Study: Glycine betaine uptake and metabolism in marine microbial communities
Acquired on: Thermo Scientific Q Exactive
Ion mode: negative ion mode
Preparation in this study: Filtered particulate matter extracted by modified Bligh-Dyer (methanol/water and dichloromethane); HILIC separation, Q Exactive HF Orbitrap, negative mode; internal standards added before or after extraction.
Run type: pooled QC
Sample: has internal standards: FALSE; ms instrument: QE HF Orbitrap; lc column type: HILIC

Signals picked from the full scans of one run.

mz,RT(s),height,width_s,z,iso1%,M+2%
228.0350,114,1.8e5,14,-,-,-
199.1699,115,7.3e5,9,-,-,-
189.0777,115,1.9e5,10,-,-,-
90.9702,115,1.1e5,5,-,-,-
115.0391,115,1.0e5,10,-,-,-
187.1335,117,3.4e5,9,-,-,-
185.1543,117,2.3e5,8,-,-,-
239.1401,117,1.4e5,21,-,-,-
253.1449,120,2.4e5,8,-,-,-
209.1543,120,7.7e4,6,-,-,-
173.1177,122,6.5e5,8,-,-,-
141.0006,122,1.4e5,56,-,-,-
122.9665,122,1.4e5,37,-,-,-
214.0806,123,2.4e5,41,-,-,-
129.0912,123,1.3e5,32,-,-,-
231.9744,125,2.9e5,8,-,-,-
60.9792,127,4.3e5,13,-,-,-
61.0053,127,2.6e5,18,-,-,-
149.0088,127,1.1e5,7,-,-,-
61.0270,128,3.2e5,14,-,-,-
159.1019,128,2.2e5,13,-,-,-
227.1289,128,1.6e5,4,-,-,-
110.0349,129,7.9e5,8,-,-,-
157.0512,129,7.8e5,8,-,-,-
147.0668,129,7.3e5,11,-,-,-
65.9973,129,7.1e5,8,-,-,-
118.0400,129,7.1e5,8,-,-,-
81.0446,129,6.9e5,4,-,-,-
138.0664,129,6.8e5,5,-,-,-
122.0349,129,6.6e5,8,-,-,-
95.0240,129,6.6e5,7,-,-,-
99.0189,129,6.5e5,4,-,-,-
162.0666,129,5.7e5,9,-,-,-
173.0826,129,5.6e5,6,-,-,-
177.0775,129,4.8e5,8,-,-,-
149.0460,129,4.8e5,6,-,-,-
114.0186,129,4.6e5,9,-,-,-
108.0193,129,4.5e5,11,-,-,-
108.0556,129,4.3e5,6,-,-,-
97.0396,129,4.2e5,11,-,-,-
121.0397,129,4.0e5,12,-,-,-
134.0715,129,3.9e5,7,-,-,-
135.0667,129,3.6e5,11,-,-,-
144.0558,129,3.6e5,8,-,-,-
74.0235,129,2.9e5,13,-,-,-
137.0347,129,2.7e5,9,-,-,-
216.0889,129,2.3e5,11,-,-,-
123.0666,129,1.8e5,5,-,-,-
96.0080,129,1.3e5,17,-,-,-
117.0188,129,1.3e5,8,-,-,-
185.0273,129,1.2e5,5,-,-,-
112.9845,130,3.2e5,9,-,-,-
112.9982,130,1.8e5,39,-,-,-
115.0391,130,9.7e4,7,-,-,-
171.0670,131,7.4e5,8,-,-,-
213.9636,131,4.7e5,9,-,-,-
175.0620,131,4.1e5,8,-,-,-
96.0556,131,4.1e5,8,-,-,-
172.0622,131,3.7e5,8,-,-,-
90.0086,131,3.7e5,8,-,-,-
146.0715,131,3.6e5,6,-,-,-
213.0892,131,3.2e5,6,-,-,-
189.0776,131,3.1e5,7,-,-,-
198.0782,131,2.9e5,11,-,-,-
202.0732,131,2.0e5,7,-,-,-
159.0669,133,6.9e5,8,-,-,-
228.0308,134,2.1e5,16,-,-,-
170.0275,135,5.5e5,11,-,-,-
205.1595,135,2.5e5,12,-,-,-
215.1650,135,1.1e5,8,-,-,-
165.9632,137,4.5e5,9,-,-,-
118.9258,137,1.2e5,15,-,-,-
227.2017,138,1.6e5,24,-,-,-
199.0068,138,1.2e5,6,-,-,-
145.0861,139,5.0e5,8,-,-,-
200.0019,140,1.4e5,6,-,-,-
202.1234,141,5.8e5,8,-,-,-
61.0359,141,3.7e5,31,-,-,-
61.9982,141,2.3e5,11,-,-,-
60.9666,142,7.7e5,6,-,-,-
60.8696,142,6.5e5,42,-,-,-
165.9784,142,2.0e5,9,-,-,-
175.0971,143,1.9e5,17,-,-,-
201.1493,143,1.9e5,4,-,-,-
93.0334,144,6.2e5,22,-,-,-
173.1178,144,1.6e5,6,-,-,-
137.9396,144,1.5e5,21,-,-,-
87.0077,144,1.3e5,15,-,-,-
123.9011,145,1.5e5,31,-,-,-
108.0192,146,1.4e5,16,-,-,-
136.0507,146,3.7e5,6,-,-,-
242.1764,146,3.3e5,6,-,-,-
139.0062,146,2.8e5,6,-,-,-
148.0508,146,2.8e5,6,-,-,-
193.0502,146,2.6e5,17,-,-,-
107.0240,146,2.3e5,18,-,-,-
239.1402,146,1.5e5,29,-,-,-
147.0668,147,3.5e5,14,-,-,-
228.0252,147,2.2e5,49,-,-,-
149.0599,147,1.9e5,8,-,-,-
135.0667,147,1.7e5,8,-,-,-
87.0189,147,1.0e5,6,-,-,-
154.0866,148,2.2e5,17,-,-,-
61.0098,148,1.6e5,18,-,-,-
311.1691,148,1.4e5,14,-,-,-
171.1020,149,3.7e5,22,-,-,-
60.9789,150,2.3e5,22,-,-,-
138.0188,150,2.1e5,25,-,-,-
325.1852,150,1.5e5,29,-,-,-
187.1335,152,1.9e5,8,-,-,-
199.0972,152,1.6e5,5,-,-,-
150.0011,153,4.6e5,11,-,-,-
188.9390,153,1.8e5,10,-,-,-
117.0183,153,1.5e5,9,-,-,-
183.1022,153,1.4e5,6,-,-,-
120.0557,154,5.9e5,12,-,-,-
133.0510,154,4.1e5,7,-,-,-
118.0400,154,3.7e5,26,-,-,-
170.0816,154,2.6e5,6,-,-,-
146.0716,154,2.2e5,27,-,-,-
122.9665,154,1.2e5,10,-,-,-
141.0005,155,1.1e5,7,-,-,-
60.8695,160,5.8e5,6,-,-,-
61.0270,160,3.0e5,23,-,-,-
173.0818,160,2.8e5,6,-,-,-
92.0205,160,5.7e5,5,-,-,-
93.0002,160,4.7e5,5,-,-,-
131.0354,160,4.2e5,12,-,-,-
157.0512,160,4.0e5,11,-,-,-
186.0781,160,3.8e5,17,-,-,-
198.0782,160,2.9e5,7,-,-,-
162.0666,160,2.7e5,24,-,-,-
149.0001,160,2.6e5,6,-,-,-
189.0777,160,2.5e5,7,-,-,-
144.0559,160,1.8e5,9,-,-,-
173.1178,161,7.0e5,4,-,-,-
513.3299,161,5.2e5,5,-,-,-
569.2654,161,3.6e5,5,-,-,-
143.0705,161,3.1e5,7,-,-,-
157.0863,161,2.2e5,10,-,-,-
185.0821,161,1.7e5,15,-,-,-
187.0973,161,1.1e5,22,-,-,-
124.9904,162,7.2e5,6,-,-,-
96.9590,162,4.7e5,12,-,-,-
159.1020,162,3.6e5,4,-,-,-
60.9573,162,2.2e5,11,-,-,-
161.0822,162,1.6e5,13,-,-,-
178.0267,163,5.5e5,4,-,-,-
124.0507,163,3.2e5,6,-,-,-
90.9702,163,1.9e5,28,-,-,-
135.0667,163,1.6e5,9,-,-,-
288.1571,163,1.5e5,6,-,-,-
82.0399,164,6.5e5,12,-,-,-
121.0509,165,7.8e5,6,-,-,-
163.0618,165,4.9e5,9,-,-,-
123.0554,165,4.4e5,7,-,-,-
175.0620,165,3.1e5,15,-,-,-
138.0663,165,3.1e5,15,-,-,-
134.0715,165,1.9e5,9,-,-,-
96.0556,165,1.7e5,23,-,-,-
111.0189,165,1.6e5,6,-,-,-
102.0549,165,1.1e5,19,-,-,-
117.0183,166,9.3e4,4,-,-,-
228.0200,167,2.0e5,24,-,-,-
246.9299,167,1.4e5,7,-,-,-
122.9666,167,1.3e5,23,-,-,-
82.0287,168,5.0e5,10,-,-,-
61.0368,168,1.6e5,9,-,-,-
74.0235,168,1.4e5,8,-,-,-
213.0118,168,1.3e5,6,-,-,-
140.9647,168,1.2e5,5,-,-,-
74.9927,169,2.4e5,45,-,-,-
180.9575,171,1.5e5,27,-,-,-
80.9156,171,8.6e4,9,-,-,-
60.9735,172,2.0e5,19,-,-,-
87.0189,173,1.2e5,9,-,-,-
105.9348,174,1.2e5,9,-,-,-
88.0028,174,1.0e5,7,-,-,-
164.0346,176,2.2e5,54,-,-,-
96.0080,177,1.1e5,6,-,-,-
117.0183,179,1.4e5,22,-,-,-
239.1404,179,9.9e4,6,-,-,-
61.0174,181,4.1e5,8,-,-,-
128.0343,181,1.3e5,10,-,-,-
61.0269,182,2.9e5,13,-,-,-
123.9010,182,1.5e5,54,-,-,-
61.0049,183,2.8e5,19,-,-,-
61.0368,183,1.4e5,5,-,-,-
193.0503,183,9.6e4,8,-,-,-
114.9352,184,6.7e5,20,-,-,-
162.9593,184,2.8e5,9,-,-,-
227.2017,184,1.4e5,10,-,-,-
60.8696,185,6.7e5,32,-,-,-
112.9982,185,1.4e5,37,-,-,-
294.9040,185,9.7e4,12,-,-,-
100.0393,185,1.9e5,22,-,-,-
60.9567,186,3.3e5,25,-,-,-
61.0269,186,2.9e5,12,-,-,-
146.9651,186,1.5e5,26,-,-,-
61.9981,187,2.0e5,7,-,-,-
138.0188,189,2.3e5,39,-,-,-
157.0116,189,1.3e5,8,-,-,-
134.8938,189,1.0e5,7,-,-,-
133.0511,193,2.0e5,7,-,-,-
87.0076,193,1.2e5,32,-,-,-
137.9396,194,1.4e5,40,-,-,-
154.0865,194,1.4e5,22,-,-,-
61.0106,195,1.9e5,10,-,-,-
95.9791,195,1.2e5,8,-,-,-
60.9667,196,6.9e5,14,-,-,-
228.0146,196,2.2e5,31,-,-,-
110.0349,196,1.5e5,18,-,-,-
60.9567,197,3.3e5,18,-,-,-
311.1692,198,1.2e5,5,-,-,-
61.0368,200,2.1e5,9,-,-,-
122.9665,200,2.1e5,63,-,-,-
239.1402,200,1.4e5,19,-,-,-
336.3274,200,1.0e5,8,-,-,-
294.9037,201,1.3e5,4,-,-,-
111.0553,201,1.3e5,9,-,-,-
60.8696,202,7.8e5,15,-,-,-
121.0510,203,2.9e5,19,-,-,-
133.0511,203,2.7e5,13,-,-,-
130.0401,203,2.6e5,14,-,-,-
147.0667,203,2.5e5,11,-,-,-
141.0006,203,1.4e5,13,-,-,-
115.0391,204,9.5e4,16,-,-,-
325.1847,205,1.0e5,11,-,-,-
194.9054,206,3.1e5,17,-,-,-
120.0557,207,3.9e5,10,-,-,-
148.0508,207,2.1e5,18,-,-,-
125.0346,207,2.0e5,11,-,-,-
157.0512,207,1.8e5,20,-,-,-
82.0399,208,6.4e5,4,-,-,-
92.0243,208,4.7e5,5,-,-,-
145.0511,208,3.8e5,19,-,-,-
61.0271,208,3.6e5,17,-,-,-
136.0507,208,2.8e5,6,-,-,-
186.0780,208,2.7e5,8,-,-,-
228.9318,208,2.6e5,44,-,-,-
131.0354,208,2.3e5,13,-,-,-
123.0554,208,2.3e5,18,-,-,-
159.0668,208,2.1e5,13,-,-,-
95.0240,208,1.7e5,30,-,-,-
228.0151,209,1.7e5,8,-,-,-
102.0550,210,1.2e5,8,-,-,-
61.0102,211,1.9e5,10,-,-,-
60.9797,213,4.5e5,15,-,-,-
336.3278,215,1.4e5,8,-,-,-
68.0130,216,1.9e5,9,-,-,-
146.9651,216,1.3e5,25,-,-,-
60.8696,217,6.9e5,10,-,-,-
249.9703,217,3.1e5,122,-,-,-
110.9747,217,3.3e5,14,-,-,-
60.9569,217,3.0e5,16,-,-,-
61.0095,217,2.0e5,11,-,-,-
82.9530,217,1.9e5,17,-,-,-
72.0079,218,1.8e5,32,-,-,-
141.0007,218,1.1e5,7,-,-,-
61.0168,219,7.0e5,18,-,-,-
61.0049,219,3.1e5,26,-,-,-
213.0737,219,1.7e5,12,-,-,-
112.9982,219,9.7e4,5,-,-,-
186.0065,220,2.8e5,18,-,-,-
60.9739,223,2.0e5,28,-,-,-
99.9247,224,1.2e5,9,-,-,-
117.0182,224,1.2e5,14,-,-,-
228.0127,226,1.7e5,16,-,-,-
130.0401,228,3.7e5,7,-,-,-
159.0670,228,3.7e5,8,-,-,-
118.0401,228,2.7e5,8,-,-,-
137.0348,228,1.6e5,31,-,-,-
112.9982,228,1.5e5,12,-,-,-
154.0866,228,1.2e5,14,-,-,-
294.9038,229,1.3e5,9,-,-,-
114.9352,230,6.4e5,63,-,-,-
213.0120,230,1.1e5,9,-,-,-
131.0354,231,2.5e5,8,-,-,-
157.0512,231,1.9e5,10,-,-,-
90.9703,231,1.0e5,10,-,-,-
61.0174,232,5.5e5,5,-,-,-
129.0911,232,1.5e5,25,-,-,-
157.0116,232,1.2e5,18,-,-,-
60.8696,233,7.0e5,14,-,-,-
99.9247,233,9.5e4,9,-,-,-
61.0037,235,5.9e5,7,-,-,-
96.9687,235,1.4e5,10,-,-,-
92.0243,236,6.7e5,6,-,-,-
145.0511,236,5.0e5,7,-,-,-
121.0509,236,4.7e5,11,-,-,-
163.0618,236,4.6e5,18,-,-,-
136.0507,236,4.3e5,12,-,-,-
120.0557,236,4.3e5,17,-,-,-
133.0511,236,4.1e5,11,-,-,-
150.0665,236,4.0e5,8,-,-,-
105.0447,236,4.0e5,19,-,-,-
148.0508,236,3.8e5,8,-,-,-
68.0130,236,3.2e5,25,-,-,-
123.0554,236,3.1e5,11,-,-,-
81.0446,236,3.0e5,10,-,-,-
122.0349,236,2.7e5,12,-,-,-
165.0187,236,2.4e5,45,-,-,-
99.0189,236,2.0e5,15,-,-,-
164.0346,236,2.0e5,30,-,-,-
95.0240,236,1.9e5,32,-,-,-
60.9669,238,7.2e5,5,-,-,-
227.2016,238,1.4e5,62,-,-,-
107.0433,239,3.9e5,13,-,-,-
171.0668,239,3.6e5,20,-,-,-
111.0553,239,2.6e5,19,-,-,-
87.0077,239,1.6e5,25,-,-,-
137.9397,239,1.5e5,35,-,-,-
144.0560,239,1.3e5,7,-,-,-
60.9568,240,3.7e5,12,-,-,-
61.0052,240,2.2e5,22,-,-,-
61.0022,241,6.9e5,7,-,-,-
61.0269,242,2.9e5,22,-,-,-
60.9795,243,3.2e5,24,-,-,-
102.0549,243,1.6e5,16,-,-,-
154.0866,244,1.3e5,8,-,-,-
166.9568,244,9.4e4,16,-,-,-
60.9798,245,3.1e5,17,-,-,-
228.0061,246,2.1e5,65,-,-,-
95.9791,246,1.6e5,38,-,-,-
60.8695,247,5.9e5,6,-,-,-
112.9982,247,1.6e5,8,-,-,-
99.9248,248,1.1e5,10,-,-,-
186.0780,249,2.0e5,6,-,-,-
133.0511,249,1.9e5,7,-,-,-
339.9045,249,4.4e5,73,-,-,-
107.0241,249,1.3e5,8,-,-,-
188.9388,251,2.3e5,4,-,-,-
280.2651,252,1.2e5,7,-,-,-
124.0506,256,1.2e5,8,-,-,-
102.0549,257,1.2e5,8,-,-,-
161.9129,259,1.4e5,14,-,-,-
72.0079,259,1.3e5,8,-,-,-
248.8939,259,1.1e5,7,-,-,-
560.8765,260,1.2e5,8,-,-,-
137.9395,260,1.1e5,10,-,-,-
61.0096,261,1.6e5,10,-,-,-
130.0400,261,1.1e5,8,-,-,-
92.0495,262,1.5e5,6,-,-,-
63.9913,263,1.9e5,10,-,-,-
115.0390,264,2.3e5,39,-,-,-
61.9912,264,2.2e5,18,-,-,-
123.9011,264,1.3e5,23,-,-,-
336.3278,264,1.3e5,7,-,-,-
82.0286,267,2.6e5,9,-,-,-
154.0866,267,1.7e5,30,-,-,-
102.0549,267,1.2e5,8,-,-,-
325.1849,268,1.3e5,17,-,-,-
60.9738,270,2.0e5,8,-,-,-
92.0495,270,1.4e5,25,-,-,-
122.9665,272,1.5e5,61,-,-,-
74.9927,272,1.4e5,8,-,-,-
61.0020,274,6.2e5,10,-,-,-
114.9352,274,6.1e5,14,-,-,-
111.0553,275,2.0e5,29,-,-,-
61.0270,278,3.3e5,30,-,-,-
95.9790,279,1.2e5,10,-,-,-
297.1532,279,9.6e4,8,-,-,-
72.0080,280,1.4e5,21,-,-,-
239.1401,280,1.2e5,11,-,-,-
92.0243,281,6.8e5,5,-,-,-
120.0557,281,6.0e5,6,-,-,-
145.0512,281,5.6e5,7,-,-,-
148.0508,281,5.1e5,5,-,-,-
130.0401,281,4.9e5,4,-,-,-
68.0130,281,4.6e5,8,-,-,-
163.0618,281,4.3e5,6,-,-,-
105.0448,281,4.2e5,6,-,-,-
150.0665,281,3.7e5,4,-,-,-
123.0554,281,3.5e5,6,-,-,-
81.0446,281,3.1e5,4,-,-,-
134.0351,281,2.6e5,5,-,-,-
95.0240,281,2.5e5,6,-,-,-
186.0781,281,2.4e5,7,-,-,-
110.0349,281,1.9e5,9,-,-,-
137.9397,281,1.4e5,7,-,-,-
227.2016,282,1.8e5,10,-,-,-
63.9995,282,1.8e5,7,-,-,-
61.0268,284,3.2e5,7,-,-,-
228.0006,284,2.7e5,38,-,-,-
60.9669,284,6.5e5,7,-,-,-
61.0359,284,3.1e5,24,-,-,-
96.9687,284,1.1e5,7,-,-,-
128.0343,289,1.1e5,5,-,-,-
71.0127,290,4.7e5,34,-,-,-
60.9474,290,4.5e5,236,-,-,-
65.0134,291,6.7e5,8,-,-,-
114.9352,291,5.9e5,8,-,-,-
82.0287,291,4.1e5,8,-,-,-
107.0434,291,4.1e5,9,-,-,-
99.0189,291,3.2e5,7,-,-,-
107.0240,291,2.1e5,11,-,-,-
97.0396,291,1.9e5,12,-,-,-
100.0393,291,1.3e5,8,-,-,-
136.0507,292,3.3e5,10,-,-,-
284.2681,292,3.0e5,52,-,-,-
